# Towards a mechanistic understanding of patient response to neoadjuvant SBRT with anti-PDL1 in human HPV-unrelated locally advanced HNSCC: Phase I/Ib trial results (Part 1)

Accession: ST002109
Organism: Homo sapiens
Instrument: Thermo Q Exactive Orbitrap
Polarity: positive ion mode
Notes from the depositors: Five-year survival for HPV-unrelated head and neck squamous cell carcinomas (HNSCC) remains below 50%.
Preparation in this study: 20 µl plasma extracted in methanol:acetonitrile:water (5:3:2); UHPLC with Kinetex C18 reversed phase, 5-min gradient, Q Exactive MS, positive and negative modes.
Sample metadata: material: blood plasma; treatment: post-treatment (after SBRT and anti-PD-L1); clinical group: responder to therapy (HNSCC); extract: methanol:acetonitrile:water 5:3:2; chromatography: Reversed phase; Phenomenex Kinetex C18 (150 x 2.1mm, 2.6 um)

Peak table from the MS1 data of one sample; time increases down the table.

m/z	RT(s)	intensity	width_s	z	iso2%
112.087	252	5.5e4	35	-	-
224.067	252	5.2e4	9	-	-
181.122	252	4.3e4	9	-	-
140.082	252	3.5e4	4	-	-
158.037	253	7.7e4	23	-	-
196.126	253	5.8e4	17	-	-
357.066	253	4.0e4	3	-	-
171.993	253	3.3e4	2	-	-
237.096	253	1.1e5	23	-	-
110.522	253	9.2e4	5	-	-
295.930	253	8.1e4	4	-	-
609.146	253	7.2e4	26	-	-
187.041	253	6.1e4	10	-	-
85.085	253	3.1e4	2	-	-
641.107	253	1.9e5	15	1	39
521.117	253	4.3e4	7	-	-
482.154	253	4.0e4	2	-	-
171.138	253	4.0e4	5	-	-
527.183	253	3.9e4	6	-	-
630.107	253	3.5e4	3	-	-
188.092	253	3.3e4	4	-	-
113.024	253	3.2e4	2	-	-
317.084	254	1.7e5	34	-	-
175.031	254	1.5e5	20	-	-
290.306	254	1.5e5	5	-	-
372.071	254	5.6e4	20	-	-
200.996	254	5.4e4	15	-	-
138.091	254	4.4e4	5	-	-
183.101	254	4.4e4	4	-	-
90.508	254	4.2e4	3	-	-
153.033	254	3.9e4	3	-	-
147.076	254	3.9e4	3	-	-
123.117	254	3.8e4	10	-	-
150.091	254	3.7e4	5	-	-
94.547	254	3.4e4	2	-	-
101.035	254	4.0e4	19	-	-
147.113	254	4.0e4	3	-	-
83.041	254	3.3e4	4	-	-
98.014	255	4.7e4	20	-	-
623.135	256	1.0e5	19	-	-
469.177	256	6.0e4	11	-	-
131.070	256	4.7e4	4	-	-
168.999	256	4.7e4	3	-	-
145.097	256	4.5e4	2	-	-
110.072	256	4.4e4	5	-	-
248.095	256	3.9e4	3	-	-
174.128	256	3.7e4	3	-	-
190.107	256	3.3e4	3	-	-
172.206	256	2.6e4	3	-	-
585.187	256	1.3e5	17	-	-
166.026	256	9.9e4	18	-	-
142.123	256	9.0e4	3	-	-
332.057	256	4.8e4	14	-	-
195.138	256	4.1e4	3	-	-
166.097	256	3.8e4	2	-	-
198.992	256	3.7e4	13	-	-
94.066	256	3.4e4	2	-	-
150.055	256	3.2e4	3	-	-
186.112	256	3.0e4	2	-	-
510.186	257	3.6e4	7	-	-
290.308	257	1.1e5	4	-	-
295.927	257	1.1e5	4	-	-
185.117	257	3.3e4	3	-	-
81.034	257	2.8e4	4	-	-
152.082	257	3.2e4	8	-	-
365.996	257	3.1e4	3	-	-
292.961	258	7.5e4	13	-	-
321.022	258	5.8e4	31	-	-
357.066	258	4.3e4	2	-	-
173.079	258	4.1e4	8	-	-
333.051	258	3.9e4	3	-	-
73.029	258	3.0e4	6	-	-
130.159	258	2.8e4	2	-	-
113.108	258	4.4e4	26	-	-
198.112	258	4.1e4	5	-	-
447.099	258	3.5e4	5	-	-
154.123	258	3.4e4	4	-	-
630.106	258	3.2e4	3	-	-
263.087	258	6.7e4	27	-	-
85.048	258	5.1e4	6	-	-
539.145	258	3.9e4	4	-	-
214.122	258	3.7e4	3	-	-
293.007	259	3.3e4	6	-	-
150.055	259	2.7e4	3	-	-
143.081	259	1.7e5	27	-	-
140.071	259	1.1e5	27	-	-
164.070	259	4.9e4	28	-	-
113.024	259	3.3e4	2	-	-
143.107	259	3.3e4	5	-	-
166.050	259	4.0e4	10	-	-
109.076	259	3.9e4	16	-	-
213.148	259	3.1e4	3	-	-
94.066	260	3.4e4	5	-	-
248.095	260	3.3e4	2	-	-
212.091	260	2.9e4	5	-	-
133.050	260	3.1e4	3	-	-
99.081	260	2.8e4	3	-	-
872.184	261	3.7e4	2	-	-
107.071	261	2.8e4	5	-	-
145.040	262	3.7e4	7	-	-
333.050	262	3.6e4	3	-	-
197.153	262	3.1e4	7	-	-
337.061	262	2.1e5	22	-	-
140.070	262	1.0e5	16	-	-
240.180	262	4.8e4	26	-	-
110.072	262	4.6e4	31	-	-
88.113	262	4.2e4	6	-	-
128.082	262	3.9e4	11	-	-
186.112	262	3.7e4	11	-	-
201.972	262	3.6e4	3	-	-
181.072	262	3.2e4	7	-	-
150.077	262	2.8e4	2	-	-
290.306	262	1.1e5	2	-	-
295.929	262	1.1e5	2	-	-
629.105	262	9.8e4	30	1	-
146.117	262	7.3e4	8	-	-
293.235	262	6.7e4	8	-	-
171.065	262	4.2e4	6	-	-
268.978	262	3.5e4	11	-	-
137.987	262	3.1e4	3	-	-
110.009	263	3.6e4	3	-	-
113.024	263	3.5e4	2	-	-
357.066	263	3.4e4	2	-	-
137.071	263	3.3e4	23	-	-
145.097	263	3.3e4	5	-	-
152.995	263	3.3e4	2	-	-
730.243	263	3.2e4	3	-	-
100.113	263	5.0e4	17	-	-
169.046	263	5.0e4	13	-	-
203.102	263	4.6e4	19	-	-
171.993	263	3.9e4	16	-	-
258.029	263	3.3e4	6	-	-
257.074	263	1.4e5	24	-	-
290.311	263	8.8e4	4	-	-
295.924	263	8.5e4	4	-	-
85.040	263	3.9e4	9	-	-
71.050	263	3.9e4	12	-	-
147.065	263	3.9e4	4	-	-
131.070	263	3.7e4	8	-	-
81.034	263	3.6e4	6	-	-
248.095	263	3.5e4	3	-	-
150.091	263	3.1e4	5	-	-
99.081	263	3.1e4	2	-	-
124.059	264	3.7e4	18	-	-
629.153	264	3.5e4	5	-	-
335.019	264	4.5e4	29	-	-
332.048	265	4.5e4	31	-	-
140.034	265	2.7e4	5	-	-
353.026	266	4.2e4	12	-	-
153.033	266	3.6e4	10	-	-
130.123	266	3.6e4	8	-	-
111.064	266	3.5e4	3	-	-
171.065	266	3.3e4	11	-	-
182.117	266	3.2e4	4	-	-
539.145	266	3.0e4	3	-	-
152.107	266	2.6e4	3	-	-
338.017	266	4.6e4	43	-	-
357.066	266	3.5e4	5	-	-
212.091	266	3.3e4	5	-	-
350.015	266	9.6e4	23	-	-
292.960	266	5.3e4	6	-	-
658.224	267	4.1e4	2	-	-
146.045	267	3.9e4	9	-	-
127.058	267	3.4e4	6	-	-
81.034	268	3.9e4	6	-	-
173.078	268	3.4e4	4	-	-
85.040	268	3.5e4	12	-	-
292.964	268	3.4e4	4	-	-
137.987	268	3.0e4	2	-	-
403.968	268	3.0e4	2	-	-
303.023	268	3.0e4	2	-	-
214.122	268	2.7e4	6	-	-
716.021	268	2.5e4	3	-	-
91.028	269	3.3e4	3	-	-
150.027	269	3.2e4	5	-	-
89.072	269	3.1e4	4	-	-
95.050	269	2.8e4	3	-	-
210.061	269	3.0e4	5	-	-
290.308	269	7.3e4	7	-	-
295.927	269	7.1e4	5	-	-
331.283	269	3.9e4	6	-	-
336.017	270	4.4e4	7	-	-
158.037	270	3.7e4	3	-	-
207.032	270	3.7e4	25	-	-
612.161	270	3.7e4	14	-	-
227.164	270	3.0e4	2	-	-
235.133	270	3.3e4	5	-	-
128.082	270	2.9e4	5	-	-
182.058	270	2.7e4	6	-	-
125.043	270	2.6e4	6	-	-
165.983	271	3.3e4	3	-	-
297.243	271	3.0e4	2	-	-
140.034	271	2.8e4	1	-	-
200.996	271	4.6e4	13	-	-
166.050	271	3.1e4	2	-	-
269.247	272	3.0e4	6	-	-
69.071	273	4.2e4	15	-	-
357.066	273	3.0e4	7	-	-
133.101	273	2.8e4	12	-	-
694.019	273	2.7e4	3	-	-
